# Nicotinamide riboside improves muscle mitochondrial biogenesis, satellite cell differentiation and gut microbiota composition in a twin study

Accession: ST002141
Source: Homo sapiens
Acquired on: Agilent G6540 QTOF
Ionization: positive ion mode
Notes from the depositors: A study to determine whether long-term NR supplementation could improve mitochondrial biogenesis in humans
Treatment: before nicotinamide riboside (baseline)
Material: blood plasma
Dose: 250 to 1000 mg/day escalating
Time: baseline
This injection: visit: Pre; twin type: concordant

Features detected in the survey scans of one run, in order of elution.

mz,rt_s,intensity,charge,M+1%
1061.016,390,1.9e3,-,-
136.112,390,8.3e2,-,-
381.984,390,6.5e2,-,-
156.113,390,4.9e2,-,-
785.959,390,4.8e2,-,-
59.061,391,5.2e2,-,-
311.318,391,5.2e2,-,-
155.081,391,4.8e2,-,-
712.002,391,4.8e2,-,-
746.947,391,4.3e2,-,-
395.356,392,7.3e2,-,-
1082.997,392,7.0e2,-,-
184.145,392,6.5e2,-,-
102.055,392,6.0e2,-,-
493.062,392,1.3e3,-,-
494.070,392,1.3e3,-,-
208.134,392,6.4e2,-,-
839.073,392,6.0e2,-,-
439.379,392,6.0e2,-,-
1080.991,392,4.1e2,-,-
867.113,393,2.5e3,-,-
868.118,393,2.4e3,1,40
113.071,393,2.4e3,-,-
198.086,393,2.2e3,-,-
544.093,393,1.9e3,-,-
70.065,393,1.4e3,-,-
889.093,393,1.1e3,1,88
133.097,393,8.9e2,-,-
115.087,393,8.6e2,-,-
543.087,393,8.4e2,-,-
866.115,393,7.0e2,-,-
84.044,393,6.8e2,-,-
392.292,393,6.7e2,-,-
395.360,393,5.2e2,-,-
911.077,393,4.6e2,-,-
223.218,393,4.1e2,-,-
116.071,393,1.0e3,-,-
322.285,393,4.6e2,-,-
213.197,393,4.6e2,-,-
736.988,394,1.1e3,1,33
716.009,394,9.0e2,-,-
382.991,394,5.6e2,-,-
164.092,395,2.5e3,-,-
367.991,395,1.8e3,-,-
227.174,395,8.2e2,-,-
735.982,395,6.8e2,-,-
141.066,395,4.6e2,-,-
487.949,395,8.5e2,-,-
193.142,395,7.1e2,-,-
389.974,395,6.6e2,-,-
370.003,395,6.1e2,-,-
114.091,395,4.0e2,-,-
162.115,396,6.5e2,-,-
225.129,396,5.2e2,-,-
150.113,396,4.6e2,-,-
425.366,396,4.3e2,-,-
145.075,396,4.1e2,-,-
242.223,396,4.0e2,-,-
365.105,397,6.8e2,-,-
381.987,397,6.8e2,-,-
157.133,397,5.7e2,-,-
311.313,397,6.3e2,-,-
1075.982,397,4.6e2,1,76
734.976,397,4.4e2,-,-
496.419,398,1.4e3,-,-
390.980,398,7.7e2,-,-
223.988,398,7.2e2,-,-
565.565,398,6.5e2,-,-
167.014,398,5.3e2,-,-
111.055,398,6.2e2,-,-
675.674,398,5.5e2,-,-
1092.959,398,5.1e2,1,97
152.117,398,4.6e2,-,-
169.062,398,4.1e2,-,-
1069.984,399,5.6e2,-,-
729.972,399,4.8e2,-,-
1074.990,399,4.4e2,-,-
171.148,399,4.1e2,-,-
1070.988,400,9.1e2,-,-
748.964,400,6.2e2,-,-
147.055,400,4.7e2,-,-
312.326,400,4.1e2,-,-
212.143,400,7.6e2,-,-
743.001,400,4.7e2,-,-
337.144,400,4.1e2,-,-
317.056,401,7.1e2,-,-
1092.970,401,6.6e2,-,-
727.982,401,4.8e2,-,-
203.064,401,4.8e2,-,-
123.085,401,1.3e3,-,-
746.962,401,1.1e3,-,-
158.156,401,6.9e2,-,-
768.944,401,5.7e2,-,-
749.960,401,4.4e2,-,-
160.060,401,4.2e2,-,-
724.982,402,1.7e3,-,-
747.963,402,8.5e2,-,-
728.983,402,8.4e2,-,-
226.182,402,5.9e2,-,-
745.955,402,5.4e2,-,-
1073.984,402,4.4e2,-,-
1124.924,402,4.1e2,1,73
726.982,403,8.2e2,-,-
741.000,403,7.9e2,-,-
227.176,403,6.4e2,-,-
750.963,403,5.0e2,-,-
167.154,403,4.3e2,-,-
1071.991,403,6.7e2,-,-
399.988,403,5.2e2,-,-
214.181,403,4.0e2,-,-
563.093,404,1.9e3,1,33
455.139,404,1.9e3,-,-
562.088,404,1.3e3,-,-
261.120,404,1.3e3,-,-
171.076,404,9.5e2,-,-
262.140,404,8.9e2,-,-
941.052,404,7.4e2,-,-
599.049,404,7.3e2,-,-
621.028,404,4.7e2,-,-
143.082,404,4.3e2,-,-
210.161,404,4.3e2,-,-
595.045,404,1.9e3,1,44
398.978,404,1.2e3,1,29
617.028,404,1.1e3,-,-
585.074,404,9.3e2,-,-
255.039,404,6.5e2,-,-
199.131,404,6.2e2,-,-
219.094,404,5.2e2,-,-
584.064,404,5.1e2,-,-
123.054,404,4.3e2,-,-
395.354,404,4.3e2,-,-
242.221,404,4.0e2,-,-
231.099,405,1.1e3,-,-
708.507,405,5.5e2,-,-
419.997,406,2.3e3,-,-
725.986,406,6.9e2,-,-
584.469,406,6.1e2,-,-
165.112,406,4.9e2,-,-
325.198,406,4.1e2,-,-
725.980,406,1.1e3,-,-
157.061,406,1.0e3,-,-
402.978,406,5.0e2,-,-
239.147,406,4.7e2,-,-
742.001,406,4.2e2,-,-
213.198,406,4.0e2,-,-
556.981,407,7.9e2,-,-
152.117,407,5.2e2,-,-
426.982,407,4.2e2,-,-
111.091,407,4.1e2,-,-
378.972,408,6.7e2,-,-
203.103,408,6.4e2,-,-
707.488,408,4.7e2,-,-
282.281,408,4.2e2,-,-
394.164,408,1.0e3,-,-
384.347,408,9.7e2,-,-
395.996,408,8.6e2,-,-
396.992,408,5.0e2,-,-
146.080,408,4.8e2,-,-
142.097,409,7.1e2,-,-
203.063,409,4.7e2,-,-
756.928,409,4.6e2,1,65
421.999,409,1.3e3,-,-
182.961,409,4.6e2,-,-
428.974,409,4.3e2,-,-
424.000,410,1.2e3,-,-
424.976,410,9.4e2,1,36
251.187,410,4.2e2,-,-
397.998,411,6.7e2,-,-
400.981,411,5.1e2,-,-
148.096,411,4.4e2,-,-
105.954,411,1.3e3,-,-
420.999,411,1.0e3,-,-
219.097,411,8.2e2,-,-
114.055,411,6.0e2,-,-
272.234,411,4.9e2,-,-
420.958,411,4.8e2,-,-
279.159,411,4.6e2,-,-
384.402,411,4.6e2,-,-
498.933,411,4.0e2,-,-
205.083,412,9.7e2,-,-
226.181,412,6.8e2,-,-
476.950,412,5.4e2,-,-
227.158,412,4.2e2,-,-
199.129,412,8.6e2,-,-
490.949,412,7.7e2,-,-
357.249,412,6.7e2,-,-
469.970,412,5.8e2,-,-
229.199,412,4.1e2,-,-
367.988,413,5.7e2,-,-
600.464,413,4.4e2,-,-
571.463,413,4.4e2,-,-
470.970,414,5.6e2,-,-
212.142,414,5.5e2,-,-
123.055,414,4.9e2,-,-
487.993,414,4.5e2,-,-
485.992,414,7.6e2,-,-
439.383,414,7.4e2,-,-
336.320,414,7.4e2,-,-
428.338,414,6.5e2,-,-
395.357,414,6.4e2,-,-
